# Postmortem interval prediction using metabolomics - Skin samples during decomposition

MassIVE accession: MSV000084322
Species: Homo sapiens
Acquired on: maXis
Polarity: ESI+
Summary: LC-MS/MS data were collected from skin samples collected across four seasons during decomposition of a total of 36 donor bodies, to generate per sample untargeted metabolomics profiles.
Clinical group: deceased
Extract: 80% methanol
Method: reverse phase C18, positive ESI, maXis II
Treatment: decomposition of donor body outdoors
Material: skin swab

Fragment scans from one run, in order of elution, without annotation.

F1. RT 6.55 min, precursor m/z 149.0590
Peak m/z	Relative intensity
105.0338	0.54
149.0559	1.00

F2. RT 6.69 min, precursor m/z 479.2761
Peak m/z	Relative intensity
136.9987	0.18
172.9970	0.06
191.0125	0.15
193.0603	0.08
219.0049	1.00
220.0086	0.13
237.0145	0.11
249.1214	0.07
275.0659	0.10
293.0784	0.19
349.1394	0.36
350.1483	0.06
405.2038	0.29
406.2098	0.05
423.2138	0.13
465.3711	0.09
477.3097	0.05
479.2734	0.77

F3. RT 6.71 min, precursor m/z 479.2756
Peak m/z	Relative intensity
136.9992	0.18
191.0074	0.15
193.0612	0.10
200.9962	0.16
219.0048	1.00
220.0116	0.16
237.0196	0.17
249.1252	0.07
275.0638	0.17
293.0676	0.08
349.1367	0.40
350.1573	0.08
405.1526	0.07
405.2024	0.34
406.1951	0.08
423.2097	0.24
465.3755	0.22
479.2756	0.99

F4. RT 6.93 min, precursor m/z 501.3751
Peak m/z	Relative intensity
125.0874	0.02
127.0614	0.03
143.1055	0.03
161.1244	0.02
175.1119	0.03
215.1673	0.02
223.0879	0.03
225.1061	0.02
233.1049	0.03
251.1223	0.02
271.1313	0.03
333.1154	0.02
364.0948	0.03
386.1353	0.03
498.2748	0.16
499.2798	0.09
499.3429	0.08
501.3747	1.00

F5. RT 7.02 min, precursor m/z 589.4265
Peak m/z	Relative intensity
93.0735	0.02
111.0823	0.02
125.0952	0.02
174.1449	0.02
178.1360	0.03
214.0891	0.02
238.1751	0.02
330.0897	0.02
381.2026	0.02
409.2933	0.03
409.3349	0.11
410.3350	0.06
411.3589	0.03
427.3540	0.03
586.3585	0.02
586.4281	0.02
587.4028	0.03
589.4221	1.00

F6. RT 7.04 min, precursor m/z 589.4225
Peak m/z	Relative intensity
109.0854	0.02
163.0793	0.01
164.1152	0.02
173.1309	0.01
245.8419	0.02
261.1184	0.01
276.1931	0.01
337.0829	0.01
401.1956	0.02
409.3003	0.02
409.3310	0.06
410.2085	0.01
410.3560	0.03
411.3486	0.03
586.4330	0.01
587.3359	0.01
587.4207	0.02
589.4216	1.00

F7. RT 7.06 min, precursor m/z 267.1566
Peak m/z	Relative intensity
113.1014	0.64
169.1224	0.65
185.1495	0.48
233.1586	0.52
249.1347	1.00

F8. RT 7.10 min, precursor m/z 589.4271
Peak m/z	Relative intensity
147.0788	0.08
157.0920	0.08
199.1036	0.10
201.0968	0.11
231.1686	0.10
233.0836	0.11
255.1812	0.11
257.0768	0.09
293.2150	0.08
297.2548	0.09
312.1721	0.09
337.0965	0.11
389.2010	0.10
393.3191	0.12
411.3439	0.15
445.2697	0.10
587.3599	0.11
589.4208	1.00

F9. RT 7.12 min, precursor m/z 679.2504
Peak m/z	Relative intensity
337.0471	0.06
337.1022	0.52
338.1075	0.10
365.1350	1.00
366.1370	0.16
677.4799	0.17

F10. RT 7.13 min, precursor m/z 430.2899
Peak m/z	Relative intensity
173.1050	0.18
179.0685	0.19
180.0726	0.24
197.0830	0.82
197.1260	0.25
225.0735	1.00
226.0860	0.27
243.0907	0.59
281.1309	0.26
299.1215	0.47
299.1530	0.74
317.1306	0.17
355.2050	0.47
393.3257	0.18
411.3059	0.17
411.3682	0.32
413.3305	0.17
428.3475	0.19

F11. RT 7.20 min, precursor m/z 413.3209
Peak m/z	Relative intensity
95.0872	0.15
110.0512	0.07
149.0989	0.07
195.1145	0.06
195.1437	0.06
211.0583	0.07
256.1996	0.08
260.1456	0.05
295.2115	0.08
311.2945	0.06
313.1926	0.06
334.1737	0.06
377.3579	0.07
393.3510	0.12
397.3244	0.09
411.3312	0.15
411.3552	0.20
413.3181	1.00

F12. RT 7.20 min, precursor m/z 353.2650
Peak m/z	Relative intensity
95.0109	0.31
97.0965	0.55
139.0356	0.33
155.0825	0.80
173.1063	0.55
207.0935	0.56
275.2728	0.50
279.2275	0.60
331.3096	1.00
334.2761	0.46
351.2076	0.75

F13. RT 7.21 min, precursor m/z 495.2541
Peak m/z	Relative intensity
143.0748	0.04
211.0967	0.03
212.7973	0.03
323.2686	0.03
327.0587	0.07
327.2858	0.04
383.1251	0.10
384.1455	0.04
411.2342	0.04
439.1927	0.13
440.2011	0.04
457.3010	0.05
457.3614	0.05
493.2134	0.03
493.2692	0.07
493.3179	0.14
493.4006	0.04
495.2559	1.00

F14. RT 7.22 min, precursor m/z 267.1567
Peak m/z	Relative intensity
151.1509	0.07
165.1282	0.08
212.0906	0.09
227.1413	0.08
265.1884	0.07
267.1554	1.00

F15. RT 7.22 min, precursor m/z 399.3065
Peak m/z	Relative intensity
106.0755	0.09
107.0827	0.09
123.0455	0.14
161.1247	0.12
162.1283	0.11
171.1365	0.11
173.1343	0.10
184.9883	0.08
242.0873	0.09
311.2930	0.09
341.2847	0.12
358.2350	0.08
361.3142	0.13
381.1864	0.10
397.2933	0.21
397.3331	0.09
397.3721	0.14
399.3085	1.00

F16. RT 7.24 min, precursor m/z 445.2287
Peak m/z	Relative intensity
93.0654	0.09
95.0847	0.10
214.1261	0.08
215.1374	0.08
233.0806	0.17
243.1734	0.09
287.0359	0.09
287.1136	0.14
321.2401	0.10
333.0832	0.08
389.1579	0.10
399.3440	0.09
409.3547	0.14
425.3445	0.11
427.3508	0.25
443.2175	0.09
443.2837	0.26
443.3364	1.00

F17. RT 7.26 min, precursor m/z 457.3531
Peak m/z	Relative intensity
95.0892	0.08
159.1086	0.05
160.1273	0.05
165.1386	0.04
187.0210	0.05
201.1264	0.07
207.1718	0.06
273.2079	0.05
311.1838	0.05
395.3232	0.05
410.3636	0.05
421.3277	0.18
421.3566	0.14
437.3414	0.10
439.3456	0.15
454.5093	0.05
454.7750	0.05
455.3465	1.00

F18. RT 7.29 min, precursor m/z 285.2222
Peak m/z	Relative intensity
95.0878	0.17
109.1020	0.16
124.1177	0.20
155.0802	0.17
171.1228	0.20
181.1116	0.20
183.1163	0.15
189.1348	0.19
195.1881	0.18
197.1367	0.21
198.1256	0.18
225.1700	0.22
225.2105	0.26
226.2178	0.16
227.1910	0.19
243.2295	1.00
244.2365	0.38
261.2185	0.20

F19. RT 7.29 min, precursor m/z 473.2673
Peak m/z	Relative intensity
159.0336	0.41
185.0139	0.49
189.1108	0.44
191.1724	0.31
203.0054	0.34
213.1512	0.35
231.0178	0.55
233.0805	0.42
261.1145	0.40
315.1447	0.76
343.1444	0.78
352.3104	0.33
371.2103	1.00
425.3490	0.31
455.3515	0.34
471.3169	0.95
471.3610	0.86
473.2730	0.71

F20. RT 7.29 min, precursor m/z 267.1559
Peak m/z	Relative intensity
97.0980	0.19
113.0958	0.15
209.1069	0.19
232.1044	0.09
232.1244	0.07
251.1895	0.12
265.2517	0.10
267.1528	1.00

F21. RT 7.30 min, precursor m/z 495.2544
Peak m/z	Relative intensity
133.0809	0.05
329.0836	0.05
367.1363	0.07
383.1230	0.09
385.1446	0.13
437.3250	0.04
439.1273	0.04
439.1889	0.07
440.1931	0.09
441.1782	0.12
441.2094	0.29
442.2218	0.04
475.3458	0.06
476.3389	0.05
479.3881	0.14
493.2107	0.05
493.3372	0.15
495.2569	1.00

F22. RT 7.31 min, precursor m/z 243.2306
Peak m/z	Relative intensity
83.0504	0.22
123.1133	0.18
145.1149	0.32
155.0849	0.19
200.2001	0.30
201.1997	0.19
243.2271	1.00

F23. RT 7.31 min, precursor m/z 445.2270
Peak m/z	Relative intensity
127.1070	0.08
158.1059	0.09
163.1191	0.08
171.1311	0.10
177.1668	0.09
179.0752	0.14
197.0818	0.11
201.1171	0.09
208.1070	0.09
233.0773	0.21
287.0508	0.09
294.2077	0.09
315.0890	0.17
389.1681	0.22
390.1645	0.08
429.3376	0.09
443.3321	0.97
445.2307	1.00

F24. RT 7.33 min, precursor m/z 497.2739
Peak m/z	Relative intensity
177.1138	0.06
191.0964	0.05
245.1401	0.08
253.2533	0.06
261.1105	0.10
277.2228	0.07
295.2220	0.10
337.1097	0.07
365.1919	0.13
367.1963	0.09
441.1912	0.07
459.3629	0.09
479.3566	0.05
479.3943	0.12
494.2915	0.08
495.2523	1.00
495.3469	0.11
497.2753	0.58

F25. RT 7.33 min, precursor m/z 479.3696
Peak m/z	Relative intensity
91.0777	0.47
155.0753	0.49
156.1034	0.49
161.1353	0.41
173.0814	0.70
177.0923	0.47
190.0784	0.61
207.1009	0.46
267.1635	0.45
283.1689	0.77
325.9890	0.46
415.3227	0.53
443.3244	0.67
443.3595	0.42
461.3544	0.95
477.2372	0.46
477.2768	0.76
477.3242	1.00

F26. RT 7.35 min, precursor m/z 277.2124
Peak m/z	Relative intensity
237.1345	1.00
273.1203	0.25
275.2554	0.53

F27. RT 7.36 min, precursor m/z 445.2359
Peak m/z	Relative intensity
106.0821	0.08
179.0582	0.08
183.1763	0.08
189.1135	0.13
231.0378	0.07
233.0807	0.17
259.0214	0.09
301.1805	0.07
327.2419	0.07
389.1643	0.15
390.1665	0.12
425.3286	0.09
427.3217	0.07
427.3753	0.11
429.2694	0.07
429.3683	0.09
443.3280	0.64
445.2328	1.00

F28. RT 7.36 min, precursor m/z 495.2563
Peak m/z	Relative intensity
109.0980	0.19
142.0595	0.19
159.1263	0.20
181.1473	0.19
183.1680	0.17
197.0794	0.20
217.2099	0.28
245.2216	0.20
277.2180	0.40
278.2197	0.20
295.2008	0.49
329.0898	0.19
382.2741	0.18
383.0713	0.19
385.1419	0.40
441.1325	0.22
441.2004	1.00
493.3613	0.21

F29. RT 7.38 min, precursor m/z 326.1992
Peak m/z	Relative intensity
95.0849	0.08
125.0965	0.10
133.1006	0.15
168.0550	0.12
177.0446	0.12
181.1602	0.11
195.0578	0.10
197.0075	0.08
215.0565	0.08
228.1817	0.11
255.8876	0.10
263.2701	0.09
269.1301	0.17
287.1888	0.15
307.1781	0.10
307.2626	0.08
324.3111	0.14
326.1995	1.00

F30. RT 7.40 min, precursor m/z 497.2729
Peak m/z	Relative intensity
170.1159	0.06
183.1747	0.08
184.1288	0.05
184.1838	0.08
189.1086	0.09
267.1349	0.05
277.2144	0.23
295.2212	0.16
338.1850	0.05
357.1422	0.07
385.1427	0.06
389.2119	0.05
441.1995	0.06
495.1946	0.08
495.2655	0.09
495.3412	0.14
495.4163	0.06
497.2708	1.00

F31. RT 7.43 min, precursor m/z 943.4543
Peak m/z	Relative intensity
179.0690	0.02
259.0301	0.09
315.0903	0.12
371.1230	0.02
471.1736	0.02
481.2727	0.05
499.2386	0.04
501.2294	0.02
527.2386	0.04
545.2448	0.03
601.3099	1.00
602.3151	0.26
603.3108	0.07

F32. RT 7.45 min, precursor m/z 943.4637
Peak m/z	Relative intensity
179.0658	0.05
259.0266	0.05
315.0978	0.15
443.1828	0.02
481.2787	0.03
499.2463	0.04
527.2436	0.04
545.2532	0.04
601.1608	0.03
601.3092	1.00
602.3126	0.29
603.3175	0.09

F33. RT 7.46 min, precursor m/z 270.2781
Peak m/z	Relative intensity
83.0922	0.20
95.0881	0.13
102.0909	0.17
111.0700	0.14
115.0734	0.17
125.1181	0.13
135.1132	0.18
152.1005	0.14
171.1422	0.19
175.1282	0.16
181.1557	0.21
205.1837	0.23
211.1875	0.11
233.2202	0.15
234.2443	0.12
251.1738	0.12
251.2345	0.32
270.2771	1.00

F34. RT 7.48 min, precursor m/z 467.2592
Peak m/z	Relative intensity
95.0770	0.12
145.1069	0.18
153.0811	0.13
195.1034	0.19
209.1491	0.13
227.2039	0.18
244.1559	0.20
277.1728	0.12
296.1937	0.13
322.8397	0.13
365.1982	0.13
368.3374	0.12
427.3591	0.14
449.3121	0.13
451.3192	0.20
465.3177	0.15
465.3595	0.19
467.2552	1.00

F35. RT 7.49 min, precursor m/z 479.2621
Peak m/z	Relative intensity
95.0954	0.05
165.0793	0.06
181.1316	0.06
207.2131	0.04
221.2323	0.04
226.1226	0.06
235.0729	0.06
287.1542	0.04
340.2673	0.04
351.3029	0.05
367.1534	0.08
368.1411	0.05
423.1951	0.26
424.2031	0.05
425.2248	0.04
463.3001	0.04
477.3278	0.08
479.2577	1.00

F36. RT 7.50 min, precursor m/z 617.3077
Peak m/z	Relative intensity
123.1076	0.11
211.1205	0.11
220.9783	0.11
253.1473	0.09
261.1099	0.10
269.1454	0.15
275.2042	0.09
317.1726	0.23
427.3491	0.13
431.1257	0.09
487.1496	0.15
561.1846	0.13
561.2356	0.09
599.4406	0.09
614.4351	0.18
615.3680	0.13
615.4378	0.19
617.3058	1.00

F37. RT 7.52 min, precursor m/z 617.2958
Peak m/z	Relative intensity
170.1100	0.03
179.0637	0.06
195.0565	0.03
203.0143	0.03
259.0296	0.10
269.1333	0.15
315.0958	0.22
331.0909	0.05
337.1034	0.03
347.2094	0.03
389.1655	0.07
515.2221	0.03
543.2314	0.03
561.2382	0.08
614.4372	0.07
615.3897	0.07
615.4570	0.04
617.3043	1.00

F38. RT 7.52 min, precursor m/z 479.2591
Peak m/z	Relative intensity
118.0891	0.17
137.0817	0.18
159.1155	0.20
201.1535	0.19
206.1886	0.23
211.0947	0.19
265.0618	0.18
273.1692	0.26
307.2539	0.21
431.3545	0.29
433.3525	0.18
441.3651	0.18
442.3270	0.19
459.3519	0.51
463.3421	0.19
476.3083	0.16
477.3251	0.18
479.2549	1.00

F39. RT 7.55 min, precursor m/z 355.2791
Peak m/z	Relative intensity
90.0525	0.14
121.0658	0.14
127.1068	0.18
129.1239	0.15
185.1544	0.19
241.2065	0.15
273.2636	0.17
319.2992	0.13
321.3161	0.19
331.2999	0.29
335.2813	0.13
338.1727	0.11
339.2680	0.12
349.2933	0.16
350.2168	0.17
353.2502	0.11
353.3155	0.13
355.2794	1.00

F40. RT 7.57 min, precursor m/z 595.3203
Peak m/z	Relative intensity
99.0080	0.34
155.0688	0.22
180.9852	1.00
181.9880	0.22
198.9967	0.44
277.2199	0.29
279.1588	0.24
293.1058	0.24
349.1738	0.39
367.1855	0.23
409.1218	0.40
465.1798	0.35
521.2490	0.60
522.2489	0.48
539.2485	0.22
579.3281	0.21
593.3291	0.28
595.3270	0.86

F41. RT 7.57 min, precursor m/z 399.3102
Peak m/z	Relative intensity
81.0739	0.51
105.0727	0.58
109.0993	0.77
119.0892	0.53
152.0929	0.72
175.1182	0.75
191.0982	0.47
259.1747	0.47
269.0579	0.54
297.0715	0.54
353.3330	0.48
367.8726	0.56
380.3203	0.49
381.3293	0.89
382.3097	0.75
397.2776	0.59
397.3022	0.51
397.3660	1.00

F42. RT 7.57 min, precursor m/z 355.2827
Peak m/z	Relative intensity
90.0547	0.11
99.0805	0.20
117.0661	0.12
127.0967	0.10
137.1360	0.10
177.1038	0.09
183.1710	0.09
205.1893	0.07
281.2401	0.08
293.0846	0.07
321.2619	0.10
321.3103	0.13
331.3059	0.18
335.2950	0.09
338.1828	0.08
339.2764	0.08
353.1930	0.11
355.2789	1.00

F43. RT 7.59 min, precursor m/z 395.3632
Peak m/z	Relative intensity
85.0958	0.55
121.0957	0.49
125.1028	0.58
138.1385	0.67
159.1142	1.00
161.1344	0.53
184.1271	0.52
187.1236	0.61
189.1574	0.66
215.1859	0.56
253.1801	0.53
263.2347	0.71
300.0733	0.64
321.1288	0.48
367.2091	0.51
375.2596	0.52
380.3143	0.51
393.2814	0.73

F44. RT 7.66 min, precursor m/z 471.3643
Peak m/z	Relative intensity
125.1240	0.03
127.0728	0.04
169.1017	0.02
191.1553	0.03
199.1483	0.02
204.1147	0.03
208.1482	0.03
231.1988	0.03
232.2092	0.02
253.0285	0.03
259.2163	0.03
357.2917	0.03
373.2697	0.03
437.3471	0.06
453.3457	0.04
469.3061	0.05
469.3393	0.11
471.3685	1.00

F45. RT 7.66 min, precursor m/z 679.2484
Peak m/z	Relative intensity
206.1563	0.03
290.2684	0.03
309.2711	0.03
337.0301	0.03
337.1035	0.59
338.1083	0.13
339.1219	0.03
365.0444	0.05
365.0708	0.03
365.1370	1.00
366.1355	0.30
367.1460	0.02
409.3307	0.03
659.4337	0.03
676.5023	0.03
677.3409	0.03
677.3751	0.03
677.4513	0.07

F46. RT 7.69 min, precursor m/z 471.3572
Peak m/z	Relative intensity
127.1160	0.08
151.0730	0.07
161.1308	0.07
192.1497	0.07
233.0712	0.08
251.2392	0.07
257.2116	0.10
359.1870	0.08
423.2832	0.09
434.3610	0.09
437.3391	0.15
439.3462	0.07
440.3115	0.09
453.3162	0.18
468.2596	0.07
469.3249	0.28
469.3568	0.17
471.3557	1.00

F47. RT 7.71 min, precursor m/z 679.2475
Peak m/z	Relative intensity
101.0241	0.03
189.1049	0.03
190.1242	0.03
227.1224	0.03
334.6853	0.04
337.0429	0.04
337.1037	0.56
338.1028	0.05
365.1364	1.00
366.0588	0.05
366.1370	0.28
367.1466	0.04
399.2982	0.07
676.4559	0.06
677.3344	0.07
677.3809	0.04
677.4266	0.06
677.4839	0.05

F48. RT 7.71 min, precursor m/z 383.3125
Peak m/z	Relative intensity
97.0610	0.07
99.0788	0.07
111.1077	0.04
123.1146	0.05
127.0677	0.05
168.1821	0.06
171.1146	0.06
195.0887	0.05
240.2372	0.04
250.0512	0.05
301.1926	0.05
321.3074	0.04
323.3165	0.06
324.2741	0.05
340.0560	0.04
370.9284	0.06
381.2684	0.07
383.3092	1.00

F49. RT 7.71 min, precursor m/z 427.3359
Peak m/z	Relative intensity
95.0492	0.09
109.0996	0.09
117.0912	0.11
133.1035	0.18
161.0880	0.09
171.0980	0.10
191.1417	0.08
229.1711	0.09
255.2225	0.09
267.1311	0.09
373.3360	0.11
383.3385	0.08
393.3497	0.14
407.3363	0.13
410.4123	0.09
425.2807	0.13
425.3462	0.24
427.3399	1.00

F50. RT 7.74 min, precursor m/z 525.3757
Peak m/z	Relative intensity
132.8484	0.03
135.1037	0.02
166.0133	0.04
169.1044	0.03
211.0051	0.03
211.0818	0.04
213.0957	0.03
251.1254	0.03
264.0699	0.03
267.1180	0.05
267.2744	0.03
313.2729	0.05
453.2319	0.03
465.2800	0.03
483.3218	0.02
523.2448	0.04
523.3596	0.42
525.3740	1.00

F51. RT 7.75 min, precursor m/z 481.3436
Peak m/z	Relative intensity
79.0514	0.56
95.0880	0.41
97.0999	0.37
111.1137	0.42
125.0774	0.46
125.1052	0.51
171.0912	0.49
189.1171	0.38
225.0331	0.40
227.1975	0.58
239.0515	0.36
239.1331	0.48
323.1728	0.40
465.3603	0.68
478.3881	0.46
479.3086	0.68
479.3461	1.00
479.3790	0.67

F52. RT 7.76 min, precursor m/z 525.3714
Peak m/z	Relative intensity
87.0463	0.04
173.0877	0.04
181.1136	0.04
189.1328	0.05
204.1934	0.04
207.1048	0.05
211.0941	0.04
223.0538	0.03
249.1659	0.04
251.1273	0.03
263.1084	0.04
279.2319	0.05
313.2705	0.05
314.2971	0.03
509.4175	0.04
523.1053	0.04
523.3636	1.00
525.3663	0.44

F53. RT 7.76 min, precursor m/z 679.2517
Peak m/z	Relative intensity
177.0891	0.04
201.1558	0.04
227.1100	0.05
241.1715	0.04
255.2300	0.04
317.1095	0.03
337.0989	0.36
338.0715	0.04
338.1065	0.08
365.1349	1.00
366.1379	0.15
367.1283	0.04
395.3138	0.04
675.5168	0.05
676.5039	0.03
677.3489	0.04
677.4047	0.04
677.4783	0.06

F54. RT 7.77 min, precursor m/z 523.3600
Peak m/z	Relative intensity
163.1070	0.03
165.1167	0.02
207.0770	0.04
211.0968	0.03
215.1723	0.03
233.1144	0.03
239.1823	0.03
273.2429	0.03
277.1652	0.02
311.2268	0.04
319.1092	0.02
335.1883	0.02
383.2531	0.03
405.3283	0.02
445.2792	0.02
481.3574	0.03
521.3455	0.18
523.3544	1.00

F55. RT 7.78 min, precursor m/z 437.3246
Peak m/z	Relative intensity
99.0786	0.32
105.0738	0.39
151.1443	0.36
163.1458	0.29
175.1510	0.47
189.1275	0.39
189.1558	0.41
192.9778	0.32
229.1913	0.30
279.2407	0.30
297.2406	0.41
311.2561	1.00
399.3239	0.29
403.2894	0.31
417.3335	0.48
421.3098	0.26
434.3091	0.26
435.2913	0.37

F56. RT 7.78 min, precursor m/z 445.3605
Peak m/z	Relative intensity
97.0660	0.27
123.0785	0.30
141.1480	0.29
152.0744	0.31
165.1247	0.29
215.1267	0.43
233.0760	0.27
257.2000	0.27
269.1454	0.29
288.1936	0.38
297.2306	0.42
383.3546	0.27
409.3478	0.89
425.3713	0.35
427.3330	0.74
427.3582	0.72
443.3057	1.00
443.3413	0.85

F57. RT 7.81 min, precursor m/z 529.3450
Peak m/z	Relative intensity
99.0773	0.26
107.0770	0.31
151.0761	0.30
223.0564	0.37
239.2035	0.27
251.0474	1.00
269.0718	0.81
270.0474	0.55
279.1231	0.30
323.2894	0.32
325.1318	0.60
339.2867	0.43
350.3146	0.30
353.1833	0.42
381.1233	0.33
399.1946	0.29
509.3845	0.48
526.3615	0.30

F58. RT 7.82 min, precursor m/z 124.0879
Peak m/z	Relative intensity
123.0662	0.03
124.0855	1.00

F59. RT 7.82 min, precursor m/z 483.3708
Peak m/z	Relative intensity
96.0446	0.23
107.0879	0.25
175.1310	0.26
191.1058	0.21
191.1501	0.25
199.1039	0.28
209.1134	0.33
217.1636	0.21
253.1896	0.23
261.1087	0.23
273.2337	0.28
351.1689	0.23
363.3112	0.22
445.3925	0.23
481.2067	0.22
481.2562	0.23
481.2881	0.21
481.3506	1.00

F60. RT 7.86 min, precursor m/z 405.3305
Peak m/z	Relative intensity
95.0830	0.22
105.0604	0.18
121.0967	0.22
177.1182	0.18
191.1735	0.17
239.1655	0.19
274.0860	0.16
326.2749	0.21
337.1068	0.22
342.3200	0.17
345.3176	0.30
385.1312	0.17
387.2421	0.20
387.2710	0.25
387.3259	1.00
388.3116	0.23
389.3281	0.23
403.2889	0.17
